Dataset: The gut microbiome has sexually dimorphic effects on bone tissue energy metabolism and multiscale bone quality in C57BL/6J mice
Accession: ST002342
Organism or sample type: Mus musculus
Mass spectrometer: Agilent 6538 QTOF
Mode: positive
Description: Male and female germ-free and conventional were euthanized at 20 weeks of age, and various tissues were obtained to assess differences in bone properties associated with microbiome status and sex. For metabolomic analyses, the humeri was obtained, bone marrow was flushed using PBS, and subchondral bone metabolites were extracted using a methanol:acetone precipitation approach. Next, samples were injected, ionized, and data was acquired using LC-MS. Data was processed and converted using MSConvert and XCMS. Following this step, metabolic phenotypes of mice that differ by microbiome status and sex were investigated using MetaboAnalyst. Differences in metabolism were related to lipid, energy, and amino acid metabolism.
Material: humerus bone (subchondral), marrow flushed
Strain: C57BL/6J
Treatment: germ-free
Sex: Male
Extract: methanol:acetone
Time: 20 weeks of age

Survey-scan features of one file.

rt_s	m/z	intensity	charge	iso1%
446	198.121	1.8e3	-	-
446	172.861	1.6e3	-	-
447	113.935	5.1e3	-	-
447	232.886	3.9e3	-	-
449	178.884	3.9e3	-	-
449	101.990	2.5e3	-	-
449	120.078	2.1e3	-	-
449	222.854	2.0e3	-	-
449	124.237	1.7e3	-	-
450	139.100	3.5e3	-	-
450	288.918	3.3e3	-	-
450	220.932	2.3e3	-	-
450	206.885	2.1e3	-	-
451	670.365	5.7e3	2	54
451	120.968	5.6e3	-	-
451	454.572	4.6e3	3	66
451	305.154	2.4e3	-	-
453	125.960	2.2e3	-	-
453	105.940	2.2e3	-	-
454	121.086	2.6e3	-	-
455	292.875	2.3e3	-	-
455	186.898	1.9e3	-	-
455	126.993	1.8e3	-	-
455	100.998	1.2e3	-	-
457	113.935	4.9e3	-	-
457	125.984	3.8e3	-	-
457	116.951	3.2e3	-	-
457	272.873	1.9e3	-	-
457	121.964	1.7e3	-	-
457	157.895	1.6e3	-	-
458	110.970	2.1e3	-	-
458	111.962	1.8e3	-	-
458	124.229	1.4e3	-	-
459	246.857	3.2e3	-	-
459	144.923	2.9e3	-	-
459	102.937	2.3e3	-	-
459	122.903	2.1e3	-	-
459	150.933	1.6e3	-	-
461	142.974	5.5e3	-	-
461	318.871	3.2e3	-	-
